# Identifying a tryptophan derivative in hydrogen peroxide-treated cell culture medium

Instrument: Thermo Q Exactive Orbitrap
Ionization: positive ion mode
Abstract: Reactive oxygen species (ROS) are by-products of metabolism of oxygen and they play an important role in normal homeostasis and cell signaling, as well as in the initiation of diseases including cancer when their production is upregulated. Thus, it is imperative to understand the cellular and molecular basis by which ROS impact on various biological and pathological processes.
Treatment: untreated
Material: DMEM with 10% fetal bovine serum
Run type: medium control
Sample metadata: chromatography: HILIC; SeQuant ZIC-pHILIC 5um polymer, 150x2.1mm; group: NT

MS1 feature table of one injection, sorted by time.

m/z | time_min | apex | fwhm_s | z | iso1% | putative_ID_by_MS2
162.058 | 3.70 | 2.4e6 | 40 | - | - | C6H12NO2S+
166.065 | 3.75 | 6.3e5 | 36 | - | - |
160.075 | 3.77 | 4.0e6 | 14 | 1 | 8 |
181.026 | 3.83 | 1.2e6 | 14 | 1 | 3 | C5H10O5P+
198.052 | 3.83 | 5.8e5 | 13 | - | - |
151.096 | 4.03 | 1.1e7 | 24 | 1 | 7 |
168.123 | 4.03 | 5.0e6 | 24 | 1 | 5 | C6H18NO4+
100.076 | 4.03 | 1.4e6 | 19 | 1 | 4 |
89.060 | 4.03 | 8.1e5 | 26 | 1 | 4 |
130.086 | 4.03 | 6.6e5 | 26 | - | - |
299.093 | 4.28 | 1.2e6 | 30 | 1 | 9 |
300.090 | 4.28 | 8.0e5 | 30 | 1 | 9 |
144.982 | 4.30 | 1.6e7 | 20 | 1 | 4 |
233.914 | 4.30 | 4.2e6 | 14 | 1 | 4 |
181.108 | 4.30 | 8.2e5 | 25 | 1 | 6 |
237.910 | 4.30 | 7.0e5 | 12 | 1 | 5 |
298.096 | 4.30 | 5.6e5 | 30 | 1 | 10 |
88.076 | 4.42 | 1.5e6 | 18 | 1 | 3 |
123.080 | 4.42 | 8.3e5 | 5 | - | - |
131.081 | 4.44 | 4.9e6 | 18 | 1 | 4 |
159.112 | 4.44 | 5.7e5 | 22 | 1 | 5 |
89.071 | 4.46 | 2.3e6 | 16 | 1 | 2 |
174.054 | 4.46 | 2.2e6 | 41 | - | - | C10H8NO2+
123.030 | 4.50 | 1.8e6 | 8 | - | - |
146.060 | 4.50 | 1.5e6 | 15 | 1 | 7 |
123.031 | 4.52 | 2.2e6 | 5 | - | - |
79.022 | 4.55 | 7.7e6 | 19 | - | - |
122.981 | 4.59 | 6.9e5 | 9 | 1 | 8 |
119.061 | 4.59 | 6.1e5 | 19 | 1 | 8 |
123.055 | 4.63 | 2.6e8 | 19 | 1 | 7 |
124.052 | 4.63 | 1.6e6 | 19 | 1 | 6 |
164.081 | 4.67 | 6.5e5 | 15 | - | - |
123.079 | 4.71 | 2.7e6 | 16 | - | - |
123.030 | 4.71 | 2.6e6 | 5 | - | - |
167.092 | 4.75 | 3.6e7 | 21 | 1 | 7 |
97.040 | 4.75 | 5.4e5 | 12 | - | - |
73.077 | 4.79 | 9.3e5 | 5 | - | - |
98.072 | 4.79 | 7.9e5 | 5 | - | - |
123.080 | 4.81 | 8.1e5 | 5 | - | - |
148.042 | 4.88 | 2.4e6 | 24 | 1 | 3 |
263.095 | 4.88 | 1.4e6 | 25 | 1 | 10 |
170.117 | 4.90 | 7.7e5 | 20 | 1 | 7 |
158.154 | 4.90 | 7.5e5 | 144 | - | - |
152.049 | 4.90 | 7.2e5 | 23 | - | - |
126.066 | 4.94 | 2.7e6 | 18 | 1 | 4 |
130.086 | 5.03 | 6.6e5 | 20 | 1 | 4 |
148.097 | 5.05 | 7.4e5 | 18 | 1 | 3 |
202.180 | 5.20 | 2.3e6 | 35 | 1 | 10 | C11H24NO2+
134.081 | 5.29 | 7.9e5 | 19 | - | - |
123.055 | 5.32 | 5.5e6 | 6 | 1 | 6 |
167.092 | 5.32 | 1.1e6 | 6 | - | - |
98.072 | 5.32 | 9.8e5 | 10 | - | - |
112.087 | 5.32 | 6.8e5 | 10 | - | - |
124.039 | 5.44 | 6.4e5 | 28 | 1 | 4 |
168.065 | 5.46 | 9.5e5 | 18 | 1 | 5 | C8H10NO3+
232.154 | 5.69 | 2.1e6 | 25 | 1 | 9 | C11H22NO4+
92.037 | 5.83 | 6.0e5 | 374 | - | - |
269.100 | 5.92 | 3.1e7 | 22 | - | - |
270.097 | 5.92 | 2.2e7 | 22 | 1 | 9 |
268.103 | 5.92 | 1.5e7 | 22 | - | - |
271.094 | 5.92 | 2.0e6 | 22 | 1 | 8 |
134.027 | 6.04 | 1.5e7 | 25 | 1 | 4 | Thiazolidine-4-carboxylic acid, C4H7NO2S [M+H]+
138.034 | 6.04 | 4.6e6 | 25 | - | - |
261.224 | 6.04 | 1.5e6 | 31 | - | - |
91.026 | 6.04 | 1.2e6 | 25 | - | - |
88.022 | 6.06 | 3.6e6 | 25 | 1 | 3 |
270.101 | 6.06 | 1.1e6 | 9 | - | - |
305.123 | 6.11 | 2.0e7 | 31 | 1 | 15 |
136.023 | 6.11 | 5.9e5 | 25 | 1 | 4 |
220.117 | 6.17 | 2.8e7 | 28 | 1 | 10 |
132.065 | 6.17 | 9.1e5 | 24 | - | - |
138.128 | 6.17 | 6.6e5 | 38 | 1 | 8 |
242.099 | 6.19 | 4.0e6 | 19 | 1 | 8 |
150.112 | 6.24 | 2.5e6 | 13 | 1 | 4 |
137.059 | 6.26 | 5.0e6 | 18 | 1 | 4 |
138.056 | 6.26 | 3.5e6 | 18 | 1 | 4 |
136.062 | 6.26 | 2.6e6 | 18 | 1 | 4 |
171.149 | 6.26 | 1.0e6 | 40 | 1 | 6 | C9H19N2O+
237.086 | 6.39 | 8.0e5 | 22 | - | - |
328.138 | 6.44 | 1.0e6 | 29 | 1 | 13 |
218.138 | 6.48 | 7.9e5 | 19 | 1 | 7 |
114.066 | 6.55 | 2.6e6 | 17 | 1 | 3 |
220.117 | 6.62 | 9.6e5 | 6 | - | - |
98.072 | 6.62 | 6.0e5 | 6 | - | - |
214.090 | 6.69 | 6.6e5 | 117 | 1 | 8 |
213.098 | 6.72 | 1.1e6 | 121 | - | - |
166.047 | 6.74 | 1.9e6 | 6 | - | - |
316.136 | 6.74 | 6.2e5 | 29 | - | - |
120.056 | 6.77 | 7.7e5 | 7 | 1 | 10 |
212.094 | 6.79 | 2.0e7 | 103 | - | - | C7H18NO4S+
294.154 | 6.79 | 2.3e6 | 26 | 1 | 11 |
149.059 | 6.79 | 1.0e6 | 17 | 1 | 8 |
107.049 | 6.79 | 9.3e5 | 17 | 1 | 10 |
149.023 | 6.79 | 6.7e5 | 27 | - | - |
103.054 | 6.81 | 8.1e6 | 19 | 1 | 6 |
131.049 | 6.81 | 1.1e6 | 17 | 1 | 8 |
111.081 | 6.81 | 8.8e5 | 17 | - | - |
167.083 | 6.81 | 8.5e5 | 19 | 1 | 7 |
331.128 | 6.81 | 6.6e5 | 17 | 1 | 19 |
188.068 | 6.81 | 6.6e5 | 19 | 1 | 10 |
166.086 | 6.83 | 2.2e8 | 19 | 1 | 10 |
120.081 | 6.83 | 8.7e7 | 19 | 1 | 9 |
207.112 | 6.83 | 6.5e5 | 16 | 1 | 12 |
176.113 | 6.85 | 4.6e7 | 17 | 1 | 0 |
129.104 | 6.85 | 1.3e7 | 19 | - | - |
175.110 | 6.85 | 3.1e6 | 19 | - | - |
118.065 | 6.85 | 2.5e6 | 19 | 1 | 6 |
144.081 | 6.85 | 7.3e5 | 19 | - | - |
128.101 | 6.85 | 6.3e5 | 17 | - | - |
120.105 | 6.88 | 8.6e5 | 16 | 1 | 9 |
166.047 | 6.90 | 2.4e6 | 13 | 1 | 3 |
166.125 | 6.90 | 1.9e6 | 16 | 1 | 10 |
171.112 | 6.92 | 1.5e6 | 100 | - | - | C8H15N2O2+
120.105 | 6.92 | 6.5e5 | 6 | - | - |
83.061 | 6.94 | 1.2e6 | 49 | - | - |
210.049 | 6.94 | 4.8e5 | 28 | - | - |
114.055 | 7.03 | 2.2e6 | 23 | 1 | 4 |
166.125 | 7.03 | 5.6e5 | 6 | - | - |
115.052 | 7.05 | 1.4e6 | 18 | - | - |
104.071 | 7.11 | 1.4e6 | 25 | - | - |
112.051 | 7.11 | 9.1e5 | 14 | 1 | 3 |
113.048 | 7.11 | 8.8e5 | 14 | - | - |
168.076 | 7.18 | 6.6e5 | 22 | 1 | 5 |
132.129 | 7.18 | 5.0e5 | 8 | - | - |
221.091 | 7.22 | 7.9e5 | 20 | 1 | 10 |
139.098 | 7.24 | 3.5e6 | 15 | 1 | 4 | C6H11N4+
124.087 | 7.24 | 6.1e5 | 24 | 1 | 6 |
132.074 | 7.31 | 2.2e6 | 7 | - | - |
220.094 | 7.31 | 4.9e5 | 22 | 1 | 10 |
132.129 | 7.33 | 2.2e6 | 9 | 1 | 7 |
231.073 | 7.33 | 5.8e5 | 13 | 1 | 13 |
166.072 | 7.33 | 5.6e5 | 17 | - | - |
209.091 | 7.36 | 5.6e6 | 16 | 1 | 8 | Kynurenine, C10H12N2O3 [M+H]+
192.065 | 7.36 | 6.5e5 | 16 | 1 | 12 |
132.019 | 7.36 | 6.4e5 | 9 | - | - |
132.074 | 7.38 | 2.4e6 | 13 | - | - |
86.083 | 7.38 | 6.1e5 | 12 | 1 | 6 |
86.112 | 7.38 | 6.0e5 | 11 | - | - |
138.116 | 7.40 | 1.0e6 | 16 | - | - |
134.106 | 7.40 | 6.8e5 | 17 | - | - |
132.129 | 7.42 | 2.3e6 | 11 | 1 | 7 |
86.111 | 7.44 | 5.9e5 | 18 | - | - |
204.122 | 7.54 | 4.2e6 | 16 | 1 | 6 |
131.047 | 7.56 | 1.2e7 | 18 | 1 | 3 |
292.066 | 7.56 | 2.8e6 | 22 | - | - |
291.069 | 7.56 | 2.3e6 | 21 | 1 | 8 |
130.050 | 7.56 | 1.5e6 | 16 | - | - |
85.042 | 7.56 | 1.1e6 | 16 | 1 | 4 |
237.086 | 7.56 | 5.3e5 | 17 | 1 | 14 |
138.043 | 7.58 | 1.1e7 | 19 | 1 | 4 |
137.046 | 7.58 | 9.2e6 | 18 | - | - |
269.087 | 7.58 | 3.7e6 | 18 | 1 | 8 |
163.073 | 7.58 | 2.3e6 | 13 | 1 | 3 |
308.040 | 7.58 | 5.2e5 | 25 | 1 | 10 |
172.073 | 7.58 | 5.0e5 | 16 | 1 | 8 |
139.040 | 7.60 | 1.1e6 | 16 | 1 | 5 |
270.084 | 7.64 | 4.4e6 | 18 | - | - |
401.178 | 7.66 | 5.4e5 | 15 | 1 | 14 |
132.074 | 7.68 | 2.6e6 | 9 | 1 | 7 |
86.082 | 7.68 | 1.0e6 | 9 | 1 | 6 |
200.048 | 7.68 | 6.8e5 | 24 | - | - |
132.102 | 7.76 | 2.0e8 | 19 | 1 | 7 |
86.097 | 7.76 | 6.8e7 | 18 | 1 | 6 |
139.119 | 7.76 | 2.8e7 | 18 | 1 | 0 |
133.099 | 7.76 | 2.4e7 | 18 | 1 | 7 |
92.111 | 7.76 | 1.1e7 | 18 | - | - |
87.094 | 7.76 | 8.4e6 | 18 | 1 | 5 |
69.070 | 7.76 | 1.3e6 | 18 | 1 | 5 |
138.116 | 7.76 | 8.7e5 | 18 | - | - |
118.086 | 7.83 | 1.0e7 | 17 | 1 | 3 |
132.075 | 7.83 | 2.0e6 | 11 | 1 | 7 |
132.129 | 7.85 | 2.0e6 | 4 | - | - |
280.138 | 7.85 | 1.5e6 | 24 | 1 | 12 |
132.074 | 7.90 | 1.3e6 | 9 | - | - |
150.092 | 7.97 | 7.3e5 | 14 | 1 | 5 |
150.026 | 7.97 | 5.6e5 | 7 | 1 | 7 |
301.092 | 7.97 | 5.5e5 | 30 | - | - |
156.108 | 7.97 | 5.1e5 | 8 | - | - |
139.050 | 8.00 | 4.6e6 | 22 | 1 | 5 |
104.053 | 8.00 | 3.3e6 | 17 | 1 | 3 |
148.060 | 8.00 | 5.1e5 | 22 | - | - |
150.058 | 8.03 | 6.3e7 | 17 | 1 | 6 | Methionine, C5H11NO2S [M+H]+
156.072 | 8.03 | 4.6e7 | 17 | 1 | 0 |
133.032 | 8.03 | 1.3e7 | 17 | 1 | 4 |
138.048 | 8.03 | 8.1e6 | 15 | - | - |
151.055 | 8.03 | 3.0e6 | 13 | 1 | 3 |
109.064 | 8.03 | 2.1e6 | 17 | - | - |
102.055 | 8.03 | 6.0e5 | 15 | 1 | 4 |
205.097 | 8.05 | 1.6e7 | 18 | 1 | 10 | Tryptophan, C11H12N2O2 [M+H]+
188.070 | 8.05 | 9.7e6 | 18 | - | - |
155.069 | 8.05 | 1.9e6 | 14 | - | - |
83.061 | 8.05 | 1.0e6 | 59 | - | - |
155.075 | 8.05 | 4.9e5 | 15 | - | - |
227.078 | 8.07 | 1.1e6 | 18 | 1 | 10 |
156.107 | 8.07 | 5.0e5 | 11 | - | - |
88.076 | 8.12 | 7.6e6 | 13 | 1 | 4 |
189.073 | 8.12 | 9.1e5 | 18 | - | - |
244.079 | 8.29 | 8.9e5 | 16 | - | - |
204.086 | 8.31 | 7.0e5 | 15 | - | - |
113.048 | 8.36 | 1.1e6 | 16 | 1 | 3 |
112.051 | 8.36 | 1.0e6 | 16 | 1 | 3 |
245.089 | 8.36 | 9.6e5 | 14 | 1 | 8 |
244.092 | 8.36 | 8.6e5 | 14 | 1 | 7 |
234.077 | 8.43 | 1.6e6 | 46 | - | - |
104.071 | 8.57 | 1.6e6 | 55 | - | - |
174.038 | 8.63 | 3.1e6 | 16 | 1 | 3 |
152.056 | 8.66 | 8.9e6 | 16 | 1 | 4 | C5H6N5O+
129.102 | 8.66 | 1.3e6 | 13 | 1 | 3 | C6H13N2O+
127.050 | 8.68 | 9.0e5 | 24 | 1 | 4 |
118.109 | 8.72 | 8.9e5 | 7 | - | - |
118.063 | 8.72 | 7.4e5 | 5 | - | - |
113.035 | 8.79 | 8.5e5 | 30 | - | - |
118.086 | 8.85 | 1.5e8 | 16 | 1 | 6 |
72.081 | 8.85 | 3.6e7 | 16 | 1 | 0 |
124.100 | 8.85 | 2.0e7 | 16 | 1 | 0 |
77.092 | 8.85 | 3.7e6 | 16 | - | - |
123.097 | 8.85 | 5.5e5 | 16 | - | - |
119.083 | 8.87 | 4.1e6 | 14 | 1 | 4 |
73.085 | 8.87 | 1.7e6 | 14 | - | - |
73.078 | 8.87 | 9.6e5 | 14 | - | - |
118.110 | 8.90 | 1.9e6 | 9 | 1 | 6 |
118.064 | 8.90 | 1.4e6 | 9 | 1 | 7 |
72.092 | 8.90 | 5.5e5 | 13 | 1 | 6 |
118.063 | 8.92 | 1.6e6 | 10 | 1 | 6 |
307.077 | 8.94 | 6.1e5 | 15 | - | - |
285.095 | 8.94 | 5.0e5 | 15 | 1 | 11 |
117.090 | 9.00 | 1.1e6 | 8 | - | - |
116.048 | 9.00 | 1.0e6 | 10 | - | - |
121.087 | 9.05 | 1.7e6 | 17 | - | - |
122.060 | 9.05 | 1.2e6 | 7 | - | - |
116.093 | 9.08 | 2.0e6 | 4 | - | - |
117.090 | 9.08 | 1.9e6 | 6 | 1 | 6 |
122.108 | 9.08 | 1.4e6 | 6 | - | - |
70.066 | 9.10 | 7.6e6 | 17 | - | - |
75.076 | 9.10 | 4.2e6 | 17 | - | - |
117.045 | 9.10 | 2.0e6 | 7 | 1 | 6 |
116.071 | 9.13 | 1.6e8 | 17 | 1 | 0 | C5H10NO2+
117.068 | 9.13 | 1.5e8 | 17 | 1 | 6 |
122.084 | 9.13 | 1.1e8 | 17 | 1 | 0 |
71.063 | 9.13 | 7.1e6 | 17 | 1 | 3 |
121.081 | 9.15 | 3.1e6 | 17 | - | - |
117.072 | 9.17 | 5.5e6 | 20 | 1 | 8 |
116.093 | 9.17 | 2.0e6 | 6 | 1 | 3 |
117.091 | 9.17 | 1.9e6 | 12 | 1 | 3 |
117.046 | 9.17 | 9.7e5 | 8 | 1 | 13 |
116.048 | 9.19 | 1.8e6 | 11 | - | - |
117.091 | 9.24 | 1.2e6 | 5 | - | - |
158.092 | 9.24 | 9.4e5 | 12 | 1 | 6 |
117.045 | 9.26 | 8.6e5 | 8 | - | - |
182.036 | 9.26 | 7.2e5 | 6 | - | - |
244.094 | 9.26 | 6.5e5 | 14 | 1 | 7 |
182.081 | 9.36 | 1.0e8 | 17 | 1 | 10 | C9H12NO3+
165.054 | 9.36 | 1.6e7 | 16 | 1 | 8 |
136.075 | 9.36 | 1.6e7 | 17 | 1 | 7 | C8H10NO+
123.044 | 9.36 | 5.6e6 | 17 | 1 | 5 |
119.049 | 9.36 | 2.9e6 | 16 | 1 | 6 |
145.099 | 9.36 | 2.5e6 | 15 | - | - |
147.044 | 9.36 | 2.5e6 | 14 | 1 | 5 | C9H7O2+
91.055 | 9.36 | 1.9e6 | 15 | 1 | 5 |
95.050 | 9.36 | 1.1e6 | 14 | 1 | 5 |
226.044 | 9.36 | 7.5e5 | 22 | 1 | 8 |
192.108 | 9.38 | 2.3e7 | 15 | 1 | 0 |
174.085 | 9.38 | 2.7e6 | 14 | - | - |
213.098 | 9.38 | 1.3e6 | 25 | - | - |
191.105 | 9.38 | 1.2e6 | 14 | - | - |
204.063 | 9.38 | 1.2e6 | 17 | 1 | 8 |
118.065 | 9.38 | 7.2e5 | 13 | - | - |
130.068 | 9.38 | 7.1e5 | 13 | - | - |
214.090 | 9.43 | 8.4e5 | 22 | 1 | 5 |
198.088 | 9.47 | 2.1e7 | 11 | 1 | 6 |
100.112 | 9.47 | 1.2e6 | 11 | 1 | 4 |
83.061 | 9.47 | 9.6e5 | 122 | - | - |
276.065 | 9.47 | 7.1e5 | 11 | 1 | 6 |
182.124 | 9.47 | 6.4e5 | 19 | - | - |
344.133 | 9.50 | 5.8e5 | 13 | 1 | 14 |
162.112 | 9.54 | 9.0e6 | 13 | 1 | 6 | C7H16NO3+
146.117 | 9.58 | 2.9e6 | 15 | 1 | 5 | C7H16NO2+
144.982 | 9.61 | 2.1e6 | 53 | - | - |
104.071 | 9.61 | 1.3e6 | 52 | - | - |
173.092 | 9.61 | 7.3e5 | 13 | 1 | 4 |
174.089 | 9.61 | 5.6e5 | 15 | 1 | 6 |
139.018 | 9.65 | 6.7e5 | 45 | - | - |
203.052 | 9.76 | 7.6e5 | 14 | 1 | 4 |
386.125 | 9.79 | 1.4e6 | 14 | 1 | 6 |
387.122 | 9.79 | 1.0e6 | 14 | 1 | 9 |
328.105 | 9.79 | 6.5e5 | 13 | 1 | 11 |
385.128 | 9.79 | 6.5e5 | 14 | - | - |
247.057 | 9.81 | 1.1e6 | 11 | 1 | 5 |
188.035 | 9.90 | 1.2e7 | 12 | 1 | 4 |
166.053 | 9.93 | 8.6e7 | 14 | 1 | 6 | Methionine sulfoxide, C5H11NO3S [M+H]+
149.026 | 9.93 | 5.6e6 | 14 | 1 | 4 | C5H9O3S+
172.067 | 9.93 | 1.1e6 | 12 | - | - |
204.009 | 9.93 | 9.5e5 | 11 | 1 | 3 |
102.055 | 9.93 | 8.3e5 | 14 | 1 | 3 |
331.098 | 9.93 | 7.6e5 | 9 | 1 | 9 |
353.080 | 9.93 | 7.2e5 | 9 | 1 | 10 |
74.024 | 9.93 | 6.9e5 | 14 | - | - |
210.017 | 9.95 | 5.4e5 | 15 | - | - |
166.091 | 9.97 | 7.2e5 | 15 | 1 | 5 |
143.045 | 10.04 | 1.1e6 | 10 | 1 | 3 | C5H7N2O3+
304.099 | 10.11 | 1.3e6 | 9 | 1 | 9 |
205.068 | 10.11 | 1.0e6 | 7 | 1 | 5 |
282.117 | 10.16 | 1.2e7 | 10 | 1 | 11 |
253.104 | 10.16 | 2.3e6 | 9 | 1 | 7 |
252.107 | 10.16 | 2.0e6 | 9 | 1 | 4 | C9H18NO7+
147.022 | 10.16 | 9.9e5 | 14 | 1 | 2 |
168.076 | 10.21 | 2.2e6 | 11 | 1 | 6 |
185.164 | 10.35 | 2.1e6 | 19 | 1 | 8 | C10H21N2O+
338.049 | 10.42 | 1.1e6 | 28 | - | - |
181.037 | 10.42 | 5.2e5 | 28 | - | - |
177.043 | 10.45 | 1.7e6 | 27 | - | - |
179.040 | 10.45 | 1.7e6 | 27 | - | - |
122.081 | 10.50 | 1.1e6 | 22 | - | - |
258.032 | 10.52 | 3.2e6 | 15 | 1 | 14 |
258.334 | 10.52 | 8.1e5 | 9 | - | - |
258.181 | 10.55 | 9.6e5 | 9 | - | - |
257.883 | 10.55 | 8.5e5 | 16 | - | - |
125.000 | 10.55 | 8.2e5 | 7 | - | - |
349.066 | 10.55 | 6.9e5 | 19 | 1 | 13 |
350.063 | 10.55 | 5.9e5 | 18 | 1 | 11 |
554.056 | 10.55 | 5.7e5 | 21 | - | - |
258.035 | 10.58 | 4.7e6 | 13 | 1 | 9 |
348.069 | 10.58 | 4.8e5 | 18 | - | - |
113.108 | 10.61 | 7.7e5 | 15 | - | - |
553.057 | 10.61 | 6.5e5 | 22 | - | - |
261.604 | 10.61 | 5.3e5 | 15 | - | - |
707.074 | 10.61 | 5.0e5 | 24 | - | - |
713.065 | 10.64 | 6.3e6 | 24 | 1 | 10 |
184.073 | 10.64 | 3.5e6 | 15 | 1 | 4 |
717.059 | 10.64 | 2.8e6 | 24 | 1 | 5 |
262.102 | 10.64 | 2.1e6 | 13 | 2 | 21 |
133.074 | 10.64 | 1.2e6 | 5 | - | - |
340.046 | 10.64 | 8.9e5 | 28 | - | - |
552.059 | 10.64 | 6.7e5 | 22 | - | - |
336.052 | 10.64 | 5.2e5 | 28 | - | - |
444.055 | 10.64 | 4.9e5 | 21 | - | - |
258.109 | 10.66 | 6.6e8 | 16 | 1 | 9 |
104.107 | 10.66 | 8.8e6 | 16 | 1 | 4 |
711.068 | 10.66 | 4.6e6 | 26 | 1 | 14 |
709.071 | 10.66 | 2.4e6 | 24 | 1 | 12 |
284.105 | 10.66 | 1.7e6 | 18 | - | - |
515.212 | 10.66 | 1.5e6 | 10 | 1 | 18 | C16H41N2O12P2+
86.097 | 10.66 | 4.9e5 | 15 | - | - |
362.083 | 10.69 | 4.0e6 | 21 | 1 | 7 |
102.128 | 10.69 | 3.7e6 | 9 | 1 | 4 |
132.066 | 10.69 | 1.1e6 | 13 | - | - |
198.097 | 10.69 | 9.0e5 | 24 | - | - |
259.187 | 10.69 | 5.5e5 | 10 | - | - |
446.052 | 10.69 | 5.0e5 | 24 | - | - |
310.125 | 10.71 | 1.0e7 | 11 | 1 | 10 |
336.086 | 10.71 | 5.0e6 | 19 | 1 | 6 |
280.091 | 10.71 | 1.6e6 | 14 | 1 | 10 |
361.086 | 10.71 | 9.7e5 | 21 | - | - |
389.178 | 10.71 | 7.5e5 | 9 | - | - |
170.165 | 10.71 | 6.1e5 | 14 | 1 | 11 |
269.094 | 10.71 | 5.2e5 | 13 | - | - |
132.049 | 10.75 | 2.8e6 | 11 | 1 | 5 |
170.057 | 10.75 | 2.2e6 | 13 | 1 | 3 | C4H13NO4P+
120.042 | 10.75 | 2.0e6 | 9 | 1 | 4 |
333.059 | 10.75 | 1.2e6 | 8 | 2 | 47 |
318.128 | 10.75 | 6.7e5 | 15 | 1 | 18 |
385.153 | 10.75 | 6.3e5 | 10 | - | - |
440.060 | 10.75 | 6.1e5 | 12 | - | - |
332.107 | 10.75 | 5.9e5 | 10 | - | - |
446.158 | 10.75 | 5.8e5 | 21 | 1 | 21 |
665.112 | 10.75 | 5.3e5 | 11 | 1 | 55 |
102.055 | 10.77 | 2.5e7 | 11 | 1 | 3 |
74.061 | 10.77 | 1.5e7 | 11 | 1 | 2 |
258.182 | 10.77 | 1.6e6 | 14 | - | - |
332.561 | 10.77 | 1.0e6 | 11 | - | - |
123.055 | 10.77 | 5.3e5 | 9 | - | - |
132.077 | 10.79 | 2.4e8 | 14 | 1 | 4 |
120.066 | 10.79 | 1.6e8 | 11 | 1 | 4 |
133.074 | 10.79 | 7.9e6 | 11 | 1 | 3 |
125.076 | 10.79 | 7.3e6 | 11 | - | - |
107.066 | 10.79 | 8.4e5 | 11 | - | - |
114.066 | 10.79 | 6.7e5 | 13 | - | - |
84.045 | 10.79 | 5.4e5 | 11 | - | - |
284.079 | 10.79 | 5.0e5 | 19 | - | - |
142.047 | 10.79 | 5.0e5 | 9 | - | - |
212.094 | 10.84 | 1.4e7 | 24 | 1 | 5 |
120.090 | 10.84 | 1.1e6 | 9 | 1 | 7 |
164.029 | 10.84 | 5.3e5 | 14 | - | - |
130.063 | 10.87 | 9.1e6 | 12 | 1 | 3 |
90.092 | 10.87 | 1.1e6 | 11 | - | - |
158.154 | 10.90 | 7.5e5 | 20 | 1 | 9 |
91.052 | 10.92 | 3.6e7 | 11 | 1 | 3 |
90.055 | 10.92 | 3.2e7 | 12 | 1 | 3 |
94.062 | 10.92 | 6.8e6 | 11 | - | - |
156.041 | 10.92 | 8.1e5 | 7 | - | - |
203.052 | 10.95 | 2.1e6 | 15 | 1 | 5 |
178.058 | 10.97 | 1.8e6 | 12 | 1 | 4 |
238.091 | 10.97 | 1.7e6 | 13 | 1 | 7 |
260.073 | 10.97 | 1.3e6 | 13 | 1 | 9 |
187.069 | 10.97 | 6.9e5 | 12 | - | - |
156.076 | 10.99 | 8.9e7 | 16 | 1 | 7 |
165.088 | 10.99 | 4.5e7 | 14 | - | - |
110.071 | 10.99 | 1.2e7 | 16 | 1 | 4 | C5H8N3+
118.079 | 10.99 | 5.6e6 | 14 | - | - |
164.084 | 10.99 | 1.8e6 | 12 | - | - |
